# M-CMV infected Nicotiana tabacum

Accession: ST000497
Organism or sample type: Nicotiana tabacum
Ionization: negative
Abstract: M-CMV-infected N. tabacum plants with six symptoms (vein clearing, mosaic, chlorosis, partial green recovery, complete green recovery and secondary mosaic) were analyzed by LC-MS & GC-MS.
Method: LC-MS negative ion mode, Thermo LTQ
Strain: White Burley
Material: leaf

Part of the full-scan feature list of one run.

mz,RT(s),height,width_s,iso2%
290.1,45,1.8e3,3,-
676.9,45,1.6e3,5,-
513.4,45,1.4e3,3,-
313.9,45,1.3e3,4,-
594.2,45,1.1e3,2,-
777.5,45,1.0e3,2,-
675.0,45,1.0e3,3,-
730.8,45,1.0e3,3,-
617.7,45,9.7e2,3,-
930.5,45,8.5e2,2,-
391.1,46,5.2e3,2,-
316.0,46,3.5e3,3,-
276.1,46,3.2e3,4,-
590.8,46,2.9e3,2,-
669.0,46,2.4e3,6,-
691.0,46,2.0e3,5,-
496.1,46,1.7e3,3,-
829.0,46,1.5e3,2,-
497.1,46,1.5e3,2,-
685.4,46,1.3e3,3,-
798.7,46,7.3e2,4,-
567.1,46,7.0e2,3,-
492.4,46,3.4e3,4,-
707.2,46,3.1e3,2,-
461.3,46,2.7e3,4,-
323.0,46,2.5e3,3,-
202.0,46,2.4e3,7,-
494.8,46,2.2e3,4,-
507.0,46,2.0e3,3,-
500.2,46,1.7e3,3,-
296.0,46,1.6e3,5,-
514.9,46,1.5e3,5,-
745.3,46,1.5e3,2,-
678.2,46,1.1e3,1,-
156.2,46,1.1e3,6,-
529.5,46,1.1e3,3,-
698.5,46,7.3e2,2,-
159.1,46,4.5e3,8,-
374.7,46,3.1e3,5,-
240.0,46,1.9e3,6,-
723.0,46,1.1e3,3,-
517.9,46,1.0e3,2,-
410.1,46,7.5e2,2,-
755.8,46,7.4e2,3,-
302.1,47,2.8e3,3,-
365.9,47,1.3e3,4,-
384.0,47,1.2e3,5,-
236.4,47,2.8e3,3,-
310.0,47,8.2e2,5,-
481.9,47,7.1e2,2,-
401.0,47,6.9e2,3,-
204.1,48,3.4e3,3,-
86.1,48,1.9e3,7,-
401.8,48,9.9e2,2,-
178.2,49,4.1e3,10,-
205.1,49,2.6e3,3,-
305.0,49,8.8e2,4,-
294.0,49,7.6e2,3,-
422.9,49,3.2e3,2,-
440.9,49,1.1e3,2,-
478.7,49,1.0e3,3,-
363.0,50,4.6e3,2,-
404.2,50,1.8e3,2,-
317.7,50,8.5e2,6,-
281.5,52,7.1e2,6,-
372.4,52,6.7e2,3,-
311.0,53,3.7e3,2,-
332.5,53,8.3e2,7,-
142.1,53,1.2e3,10,-
310.4,53,1.1e3,5,-
285.3,53,6.8e2,9,-
309.1,54,3.0e3,2,-
326.0,54,6.7e2,4,-
303.9,54,4.2e3,2,-
358.8,54,6.8e2,5,-
254.5,55,3.4e3,4,-
264.9,55,2.3e3,2,-
215.1,56,2.0e3,2,-
252.5,56,1.2e3,4,-
237.9,56,7.8e2,8,-
307.1,56,1.9e3,2,-
218.4,56,1.2e3,5,-
329.1,57,5.6e3,2,-
382.2,59,1.9e3,2,-
536.2,59,1.2e3,3,-
244.1,59,8.3e2,5,-
311.9,59,7.1e2,7,-
236.4,60,2.2e3,3,-
242.1,60,1.3e3,3,-
327.2,61,2.4e3,2,-
503.2,61,9.4e2,3,-
197.0,62,4.3e3,2,-
395.1,62,3.7e3,2,-
243.1,62,2.4e3,2,-
305.0,62,2.6e3,2,-
160.2,63,9.9e2,4,-
271.0,63,1.3e3,3,-
303.1,64,1.1e3,3,-
268.9,64,4.1e3,3,-
312.7,64,3.6e3,2,-
477.3,64,3.3e3,2,-
267.0,64,2.2e3,4,-
401.1,64,2.1e3,2,-
359.1,64,2.1e3,2,19
535.3,64,1.9e3,2,-
249.1,64,1.6e3,3,-
251.0,64,1.4e3,2,-
493.3,64,1.3e3,4,-
417.2,64,1.1e3,2,-
685.4,64,1.0e3,1,-
551.2,64,9.7e2,2,-
537.3,64,9.0e2,2,-
403.0,65,2.0e3,2,-
338.3,65,1.6e3,3,-
268.1,65,1.4e3,3,-
235.0,65,1.3e3,4,-
215.1,65,1.2e3,3,-
252.5,65,1.2e3,3,-
479.3,65,1.2e3,2,-
308.2,65,8.9e2,3,-
397.1,65,7.4e2,2,-
325.2,65,7.2e2,4,-
245.1,65,1.9e3,2,-
405.2,65,1.7e3,2,-
206.0,65,1.5e3,2,-
202.0,66,1.5e3,4,-
373.2,67,1.5e3,2,-
437.2,67,7.0e2,3,-
279.1,67,4.9e3,2,-
297.2,67,1.8e3,3,-
278.5,67,7.1e2,3,-
246.9,68,3.6e3,3,-
503.2,68,2.3e3,2,11
253.0,68,1.1e3,3,-
118.2,70,2.5e3,14,-
245.1,70,1.2e3,3,-
257.1,70,9.3e2,3,-
325.2,70,7.3e2,3,-
405.1,70,3.8e3,1,10
267.1,70,3.5e3,3,-
246.3,70,1.6e3,3,-
470.2,70,9.9e2,2,-
359.0,70,7.6e2,2,-
188.1,71,1.6e3,3,-
308.3,71,1.6e3,2,-
281.0,71,1.6e3,2,-
313.0,71,1.5e3,2,-
286.9,71,1.4e3,2,-
259.1,71,1.2e3,4,-
216.1,71,1.1e3,2,-
302.1,71,1.1e3,2,-
260.0,71,6.7e2,5,-
217.1,71,1.5e3,3,-
295.0,71,1.3e3,2,-
257.9,71,1.1e3,2,-
280.0,71,1.0e3,4,-
391.1,71,7.3e2,2,-
301.2,71,6.9e2,10,-
230.0,71,2.6e3,2,-
285.9,71,9.1e2,7,-
156.3,71,8.9e2,2,-
239.9,71,7.3e2,2,-
226.0,72,4.3e3,2,-
229.1,72,9.8e2,9,-
178.2,73,2.2e3,3,-
327.0,73,9.8e2,2,-
86.2,73,1.9e3,2,-
181.1,74,1.4e3,6,-
317.7,74,7.3e2,4,-
467.2,74,7.2e2,2,-
187.1,74,4.1e3,3,-
282.0,75,1.0e3,5,-
160.2,75,8.5e2,3,-
285.2,75,6.9e2,6,-
319.9,75,7.6e2,4,-
239.1,75,7.3e2,9,-
437.1,76,8.3e2,4,-
380.2,76,7.6e2,3,-
373.2,76,3.5e3,3,-
503.1,76,1.5e3,3,-
396.9,76,1.1e3,4,-
217.0,77,1.4e3,3,-
610.3,78,7.4e2,2,-
323.1,78,6.8e2,4,-
236.7,79,1.6e3,6,-
300.2,79,8.2e2,3,-
344.1,79,7.4e2,2,-
353.2,80,6.7e2,2,-
142.0,80,1.9e3,2,-
611.1,80,1.3e3,2,-
305.0,80,8.5e2,2,-
311.1,81,1.4e3,2,-
661.9,81,9.5e2,2,-
312.7,81,7.7e2,3,-
470.3,81,7.0e2,4,-
234.2,82,2.5e3,2,-
315.2,82,2.0e3,3,-
293.2,82,7.9e2,2,-
488.1,82,5.0e3,2,-
343.0,82,3.7e3,2,-
